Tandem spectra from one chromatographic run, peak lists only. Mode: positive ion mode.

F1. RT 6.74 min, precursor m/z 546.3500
183.9953 <22.8>
185.0273 <8.0>
527.3031 <45.8>
528.2850 <100.0>
529.3022 <28.3>

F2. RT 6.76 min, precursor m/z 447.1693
176.9901 <7.6>
192.1143 <5.8>
192.9912 <4.8>
209.1088 <23.1>
210.0441 <21.4>
215.0492 <9.2>
216.1367 <15.1>
222.9644 <17.5>
223.9156 <10.4>
241.0199 <5.9>
244.1232 <5.6>
258.8981 <43.9>
259.9982 <8.8>
272.1241 <23.4>
279.0602 <20.7>
280.0329 <26.8>
334.9706 <43.7>
336.0371 <100.0>
390.9954 <76.7>
392.0192 <93.0>
429.2969 <11.7>
430.2232 <15.2>

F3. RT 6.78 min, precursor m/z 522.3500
104.1069 <41.3>
105.1103 <12.7>
184.0736 <100.0>
185.0771 <36.0>
186.0779 <26.1>
504.3353 <9.9>
522.3463 <20.6>

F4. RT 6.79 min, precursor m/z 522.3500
184.0410 <24.3>
185.0202 <10.7>
186.0364 <6.3>
502.3310 <4.0>
503.3323 <24.6>
504.3127 <100.0>

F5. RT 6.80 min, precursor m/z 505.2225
104.1068 <16.4>
124.9999 <16.3>
163.0157 <23.6>
164.0187 <9.1>
181.0258 <9.5>
444.2594 <24.3>
445.2633 <100.0>
446.2293 <27.3>
446.2810 <10.5>

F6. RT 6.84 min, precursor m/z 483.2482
104.1069 <18.7>
146.9819 <22.1>
184.0735 <46.6>
185.0771 <3.1>
337.2742 <11.3>
439.2224 <2.8>
464.3141 <4.9>
483.2485 <100.0>

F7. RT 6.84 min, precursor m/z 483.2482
104.0539 <14.1>
146.9295 <11.6>
184.0245 <32.9>
337.2442 <8.9>
359.2221 <10.9>
464.2882 <100.0>
465.3015 <39.2>

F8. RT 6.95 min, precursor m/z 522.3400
104.1068 <45.8>
105.1102 <14.8>
184.0733 <100.0>
185.0769 <39.2>
186.0778 <27.6>
504.3353 <12.6>
522.3461 <29.9>

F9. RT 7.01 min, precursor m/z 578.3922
146.9727 <18.2>
165.0221 <28.1>
183.0359 <8.7>
193.0823 <11.5>
211.0495 <14.3>
263.0639 <7.3>
279.1866 <13.5>
349.3419 <12.9>
403.3207 <6.8>
421.3168 <7.7>
518.3404 <6.8>
520.2476 <56.2>
523.3780 <9.8>
524.3943 <7.0>
529.5048 <6.3>
535.1616 <16.9>
541.4462 <20.7>
542.4129 <16.9>
548.7992 <9.4>
559.4183 <100.0>
560.3642 <84.8>
561.3079 <10.6>

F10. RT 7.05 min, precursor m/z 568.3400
104.1069 <4.8>
146.9819 <67.6>
184.0734 <7.3>
363.2897 <28.6>
385.2713 <15.1>
509.2639 <100.0>
568.3373 <30.4>

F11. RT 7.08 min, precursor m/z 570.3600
183.9899 <56.3>
371.1508 <6.1>
509.2109 <4.7>
510.2042 <31.1>
511.1953 <14.6>
552.3024 <100.0>
553.3396 <23.4>

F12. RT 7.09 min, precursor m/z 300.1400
72.0919 <8.9>
73.9907 <14.5>
113.9593 <21.5>
115.9923 <9.9>
138.1124 <40.0>
160.0314 <15.5>
165.1414 <20.6>
179.1623 <15.4>
201.1298 <7.0>
210.2123 <8.6>
212.1614 <7.4>
222.1548 <67.4>
225.0880 <8.4>
226.1781 <26.2>
228.1539 <33.3>
237.9937 <16.9>
239.2243 <11.4>
240.8530 <9.2>
265.1897 <33.6>
271.2426 <10.8>
282.0711 <67.5>
283.0336 <100.0>

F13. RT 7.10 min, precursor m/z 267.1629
83.0267 <9.4>
109.0936 <5.7>
121.0365 <6.8>
123.0200 <27.4>
136.9872 <9.1>
151.0661 <8.3>
153.0466 <8.9>
169.0320 <40.7>
175.9827 <14.6>
177.0634 <12.9>
179.0299 <11.0>
191.1468 <6.2>
207.0879 <18.2>
208.0909 <8.2>
209.0490 <29.7>
211.1197 <17.2>
221.0442 <8.9>
225.0995 <13.9>
231.1127 <27.6>
248.1551 <5.4>
249.0992 <100.0>
250.2463 <8.2>

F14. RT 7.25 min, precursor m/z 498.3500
104.1069 <4.5>
184.0735 <100.0>
185.0771 <40.6>
186.0779 <34.0>
480.3348 <4.6>
498.3452 <9.3>

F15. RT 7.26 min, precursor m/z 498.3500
184.0331 <82.1>
185.0247 <38.0>
186.0137 <27.4>
478.3618 <5.0>
479.3291 <30.9>
480.3006 <100.0>

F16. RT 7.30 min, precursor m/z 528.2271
96.0806 <100.0>
469.2719 <4.7>
528.2280 <16.3>

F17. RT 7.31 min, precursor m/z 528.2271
215.0560 <5.0>
241.1111 <33.6>
271.0616 <9.1>
322.0923 <24.8>
335.1805 <5.5>
376.9991 <23.5>
378.1385 <96.0>
387.2177 <69.4>
433.0821 <29.5>
448.1763 <36.9>
469.1734 <60.0>
472.0901 <100.0>
510.2396 <12.3>
511.2376 <5.5>

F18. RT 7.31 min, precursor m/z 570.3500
104.1069 <52.3>
184.0734 <100.0>
510.2679 <11.1>
511.2700 <11.2>
552.3449 <8.6>
570.3553 <17.3>

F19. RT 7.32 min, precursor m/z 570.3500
183.9912 <17.2>
371.1419 <6.7>
510.2182 <7.1>
511.1805 <7.1>
552.2773 <100.0>
553.3174 <20.8>

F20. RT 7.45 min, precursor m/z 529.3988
184.0323 <100.0>
185.0009 <21.5>
511.3916 <29.0>
512.3828 <90.9>

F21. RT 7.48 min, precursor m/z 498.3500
104.1070 <40.9>
105.1103 <12.7>
184.0736 <100.0>
185.0772 <38.8>
186.0779 <26.2>
480.3362 <10.5>
498.3462 <27.5>

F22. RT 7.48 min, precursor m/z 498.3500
104.0422 <8.0>
184.0356 <31.0>
185.0428 <13.1>
478.5613 <5.2>
479.3565 <100.0>
480.3230 <61.5>

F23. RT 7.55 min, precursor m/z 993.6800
478.3254 <14.8>
479.3347 <17.8>
480.3206 <11.0>
496.3384 <69.0>
497.3316 <100.0>
498.3134 <65.1>
510.3212 <4.5>
511.3492 <8.3>
512.3300 <5.2>
599.3991 <15.0>
600.4228 <30.5>
601.4125 <26.1>

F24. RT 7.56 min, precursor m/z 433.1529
215.1295 <12.3>
223.1500 <11.1>
245.0232 <11.4>
271.2114 <6.6>
279.1240 <32.6>
321.0415 <30.1>
335.1851 <58.5>
377.1017 <100.0>

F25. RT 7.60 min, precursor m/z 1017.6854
104.1069 <15.9>
184.0733 <100.0>
478.3296 <4.1>
496.3401 <26.6>
522.3555 <6.8>

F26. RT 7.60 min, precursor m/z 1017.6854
478.2136 <18.9>
496.2401 <100.0>
504.2670 <10.9>
510.2839 <8.7>
520.2554 <4.6>
521.4536 <8.0>
522.2647 <89.1>
536.2735 <6.6>
625.3537 <31.9>
679.3022 <7.4>

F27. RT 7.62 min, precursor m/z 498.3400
104.1069 <47.2>
105.1102 <15.7>
184.0734 <100.0>
185.0771 <42.2>
186.0778 <30.8>
480.3352 <12.4>
498.3457 <31.9>

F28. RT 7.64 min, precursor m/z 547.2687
104.1069 <41.9>
105.1101 <7.2>
184.0733 <100.0>
185.0768 <16.4>
528.3434 <5.0>
529.3488 <6.9>

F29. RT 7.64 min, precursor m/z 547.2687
183.9909 <34.1>
185.0867 <4.6>
487.2703 <4.9>
491.1427 <18.0>
528.2521 <62.8>
529.2732 <100.0>
530.2356 <13.5>

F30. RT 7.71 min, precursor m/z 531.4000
104.1069 <45.4>
105.1102 <14.2>
184.0734 <100.0>
185.0770 <38.1>
186.0778 <28.5>
513.3953 <12.7>
531.4062 <34.5>

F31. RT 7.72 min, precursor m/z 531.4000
183.9934 <24.8>
185.0058 <10.7>
186.0015 <5.4>
512.3763 <33.5>
513.3265 <100.0>

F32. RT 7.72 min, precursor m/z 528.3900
104.1068 <36.5>
184.0733 <100.0>
510.3825 <7.9>

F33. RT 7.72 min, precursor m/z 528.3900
184.0467 <31.7>
510.3311 <62.3>
511.3730 <100.0>

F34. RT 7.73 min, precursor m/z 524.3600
183.9680 <23.1>
184.9835 <8.5>
185.9680 <6.2>
505.3015 <19.6>
506.2591 <100.0>

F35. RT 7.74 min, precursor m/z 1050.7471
104.1069 <57.0>
184.0734 <100.0>
504.3459 <9.8>
511.3892 <10.0>
522.3563 <58.4>
529.3996 <57.7>

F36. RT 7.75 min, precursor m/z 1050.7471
504.2818 <17.5>
511.3356 <15.8>
522.2997 <100.0>
529.3336 <95.3>
536.2957 <6.6>
543.3669 <6.2>
625.3677 <28.2>
632.4387 <25.5>

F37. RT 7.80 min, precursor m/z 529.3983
104.1069 <41.6>
105.1102 <10.0>
184.0734 <100.0>
185.0770 <24.2>
512.3922 <10.1>

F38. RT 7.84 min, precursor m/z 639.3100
393.0871 <4.6>
394.0902 <8.3>
395.0919 <6.7>
526.1844 <13.5>
527.1867 <27.6>
582.2468 <23.1>
583.2492 <100.0>
639.3127 <17.7>

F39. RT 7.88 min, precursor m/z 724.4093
236.1136 <4.1>
239.9210 <9.4>
360.2243 <15.6>
532.2139 <8.3>
571.3787 <5.1>
635.2812 <6.0>
637.3571 <76.9>
638.2668 <100.0>
639.4272 <19.0>
659.2809 <77.3>
660.1592 <34.8>
665.5997 <6.4>
668.2990 <18.9>
676.4303 <9.6>
677.7447 <4.1>
690.3328 <6.1>
695.0750 <20.2>
706.3752 <16.8>
707.0314 <15.2>
715.4174 <6.6>

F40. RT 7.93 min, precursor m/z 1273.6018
393.0874 <11.1>
525.1844 <19.7>
581.2438 <100.0>
637.3072 <29.5>

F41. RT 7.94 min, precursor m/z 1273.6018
525.1110 <15.9>
581.1480 <40.1>
637.2079 <100.0>

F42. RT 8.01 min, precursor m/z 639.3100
393.0874 <4.8>
394.0902 <7.3>
395.0919 <6.6>
526.1841 <11.7>
527.1867 <27.3>
582.2469 <22.4>
583.2495 <100.0>
639.3128 <16.4>

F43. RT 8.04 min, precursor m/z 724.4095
186.1677 <12.3>
308.3589 <14.1>
397.9839 <11.6>
439.1671 <17.3>
450.2066 <14.9>
454.1032 <18.3>
479.3564 <16.7>
552.2218 <14.4>
603.3943 <19.3>
606.4381 <12.9>
637.2542 <57.9>
638.3587 <80.2>
648.1889 <17.6>
650.3460 <16.3>
659.3096 <70.4>
663.2222 <10.1>
675.5317 <18.0>
677.5250 <25.7>
694.1885 <13.3>
706.3709 <34.6>
707.5544 <25.4>
724.4120 <100.0>

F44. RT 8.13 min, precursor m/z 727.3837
313.1212 <6.8>
369.1826 <31.9>
557.2056 <16.2>
613.2689 <68.9>
614.2736 <12.2>
669.3317 <100.0>
670.3375 <21.2>
727.3907 <4.5>

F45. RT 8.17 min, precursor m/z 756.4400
113.8902 <4.1>
369.1837 <17.0>
557.2141 <6.4>
613.2721 <41.7>
669.3329 <100.0>
756.4449 <17.0>

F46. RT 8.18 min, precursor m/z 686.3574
103.0741 <14.1>
155.9712 <17.2>
184.0735 <32.7>
230.0962 <26.0>
245.0955 <24.1>
246.2016 <15.8>
249.9748 <29.7>
255.2317 <46.5>
386.2096 <100.0>
401.2093 <85.7>
403.0614 <15.9>
447.7549 <17.6>
451.9075 <15.0>
453.8461 <17.0>
468.1433 <62.7>
469.1119 <16.7>
516.3908 <19.5>
603.3599 <22.7>
616.9683 <20.0>
644.2213 <19.9>
672.3475 <16.8>

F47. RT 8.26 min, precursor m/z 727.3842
105.9340 <7.3>
159.8602 <5.2>
176.0958 <6.7>
349.7536 <6.9>
369.1817 <20.8>
381.3632 <7.0>
428.8222 <5.7>
507.7576 <6.4>
557.2156 <18.0>
582.7304 <6.2>
613.2694 <83.7>
669.3328 <100.0>

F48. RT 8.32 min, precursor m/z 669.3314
181.0263 <15.9>
245.0941 <6.6>
283.1096 <10.4>
313.1203 <28.3>
369.1830 <95.8>
557.2072 <50.9>
613.2692 <100.0>
669.3322 <48.7>

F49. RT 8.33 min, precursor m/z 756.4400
635.1832 <9.3>
635.9573 <4.1>
669.3646 <100.0>
671.1878 <11.5>
672.1502 <4.1>
697.4312 <4.9>
698.3949 <4.4>
713.9243 <4.3>
721.5267 <4.8>
737.7696 <7.3>
738.5164 <5.0>
739.3461 <35.5>
747.3394 <11.3>

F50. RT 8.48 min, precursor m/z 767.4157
295.2191 <12.2>
507.7368 <7.4>
579.4359 <9.2>
604.4976 <6.0>
631.0267 <20.8>
637.3701 <40.3>
644.5117 <5.6>
653.2861 <10.4>
664.2846 <19.1>
665.3244 <5.6>
666.8505 <6.9>
669.2908 <6.8>
681.7938 <5.9>
682.4178 <24.9>
683.2591 <9.3>
705.7614 <5.5>
707.3540 <12.2>
708.7862 <8.6>
731.0779 <11.5>
748.4696 <6.3>
749.5234 <38.4>
750.4665 <100.0>

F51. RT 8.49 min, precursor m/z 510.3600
184.0186 <22.9>
425.0916 <4.6>
452.2443 <8.0>
492.3151 <100.0>
493.3184 <15.3>

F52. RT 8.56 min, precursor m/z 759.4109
133.0860 <5.6>
241.0630 <10.4>
245.0941 <16.0>
283.2635 <52.3>
284.2667 <34.9>
401.2092 <100.0>
701.3593 <15.1>

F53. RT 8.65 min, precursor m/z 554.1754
295.1677 <17.9>
296.1454 <21.8>
297.2398 <44.2>
298.1017 <7.7>
313.1301 <43.5>
314.1791 <13.9>
315.1792 <6.6>
371.1035 <56.9>
427.1525 <6.6>
447.3111 <8.4>
466.3134 <7.5>
467.2396 <8.6>
469.0998 <10.3>
480.5252 <7.9>
494.1848 <36.3>
494.9986 <17.1>
496.2528 <22.5>
519.0728 <24.2>
534.8904 <7.2>
535.6093 <12.9>
536.3577 <58.6>
537.3332 <100.0>

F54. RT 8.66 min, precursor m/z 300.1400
85.1160 <5.7>
107.9741 <14.4>
113.0131 <5.8>
114.0125 <6.9>
136.0189 <4.3>
146.0462 <4.7>
153.1026 <7.9>
153.9521 <9.5>
168.0996 <10.8>
180.0110 <6.7>
214.2611 <8.3>
224.2484 <6.3>
225.2296 <18.6>
226.2880 <11.3>
227.9747 <5.8>
238.1168 <18.3>
240.1867 <13.3>
254.3084 <16.3>
258.2745 <6.6>
272.3304 <16.4>
282.1470 <100.0>
283.2306 <34.0>

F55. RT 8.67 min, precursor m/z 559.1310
311.1858 <7.3>
367.2914 <4.8>
371.3044 <6.5>
377.2459 <4.9>
403.3384 <5.7>
417.3055 <8.9>
425.3351 <5.4>
429.3914 <5.9>
431.4106 <6.8>
474.2639 <5.1>
475.3486 <6.9>
485.2505 <5.5>
499.2753 <18.1>
500.3596 <7.6>
501.3576 <7.9>
505.4559 <5.4>
522.6470 <14.1>
523.4962 <41.5>
540.3994 <34.0>
541.3880 <100.0>
542.3973 <10.8>
549.9485 <49.6>

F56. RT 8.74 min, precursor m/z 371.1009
149.0449 <6.3>
266.9992 <68.7>
268.9776 <5.6>
281.0515 <12.3>
285.0099 <100.0>
299.0617 <7.3>
355.0703 <93.8>

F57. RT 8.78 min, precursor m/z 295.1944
97.0522 <5.0>
109.0417 <7.7>
111.0521 <5.6>
119.0408 <4.6>
123.1092 <8.9>
137.0361 <8.1>
149.1114 <9.0>
151.0551 <5.2>
165.0374 <5.4>
179.1386 <7.0>
191.1304 <4.3>
207.1415 <7.6>
219.0460 <6.5>
221.1404 <4.3>
235.1390 <12.1>
236.1552 <5.2>
237.1798 <10.0>
249.2533 <4.1>
263.2109 <13.8>
267.1642 <4.1>
277.1669 <100.0>
278.0940 <6.9>

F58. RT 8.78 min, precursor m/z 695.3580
161.1442 <16.7>
184.0739 <36.5>
195.0983 <17.8>
245.2307 <21.0>
291.3319 <16.4>
301.2089 <27.6>
415.7569 <19.5>
417.1885 <84.2>
519.5435 <17.7>
550.9479 <18.8>
613.4092 <100.0>

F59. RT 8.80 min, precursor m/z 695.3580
357.0462 <17.5>
417.2191 <53.7>
433.1693 <19.3>
439.1170 <17.8>
473.2935 <17.0>
491.1003 <17.4>
546.2198 <28.2>
565.3069 <36.4>
591.2410 <20.1>
610.2805 <39.2>
610.9930 <31.9>
613.3594 <100.0>
632.4752 <25.8>
634.9380 <31.4>
635.5400 <27.0>
637.2803 <71.3>
638.3452 <21.7>
639.2626 <24.3>
659.1819 <25.9>
676.5779 <33.2>
677.3149 <82.0>
678.3325 <38.7>

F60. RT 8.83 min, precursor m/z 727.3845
209.0122 <12.8>
265.2629 <18.8>
335.1312 <16.1>
395.3461 <14.1>
449.2243 <14.4>
467.3837 <13.0>
476.2125 <25.9>
539.1947 <17.3>
571.2045 <13.1>
591.1941 <24.1>
595.3726 <19.0>
607.3826 <29.9>
624.1576 <22.3>
642.2270 <89.6>
653.2841 <19.5>
668.2275 <15.8>
669.1843 <100.0>
669.8955 <17.1>
692.4157 <16.1>
698.5219 <19.4>
708.7438 <18.7>
709.4742 <34.3>

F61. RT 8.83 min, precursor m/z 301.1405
106.0653 <0.7>
240.2327 <3.6>
245.0781 <0.8>
301.1429 <100.0>

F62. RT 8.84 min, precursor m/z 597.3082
104.1063 <21.3>
130.0514 <13.7>
130.0604 <12.7>
134.9398 <15.4>
160.1749 <14.9>
307.0399 <15.3>
455.1343 <100.0>
464.7949 <16.8>
579.4137 <17.3>
581.6696 <14.3>

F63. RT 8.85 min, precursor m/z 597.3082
195.0918 <7.9>
283.0350 <7.1>
387.2187 <11.5>
403.3656 <10.5>
404.4181 <23.4>
407.1244 <7.0>
435.0990 <7.4>
455.1766 <36.8>
461.0778 <8.2>
499.1666 <11.2>
512.0563 <12.2>
523.2988 <8.2>
533.3572 <6.9>
536.8400 <16.7>
538.9579 <13.1>
541.3445 <12.9>
543.5627 <7.3>
544.3641 <23.0>
561.3409 <11.8>
578.4073 <20.4>
579.3396 <100.0>
580.3470 <20.5>

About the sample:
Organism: Homo sapiens
Instrument: LTQ Velos ETD
Method: LC-MS/MS lipidomics positive mode
Clinical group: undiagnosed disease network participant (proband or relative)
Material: blood plasma
Project: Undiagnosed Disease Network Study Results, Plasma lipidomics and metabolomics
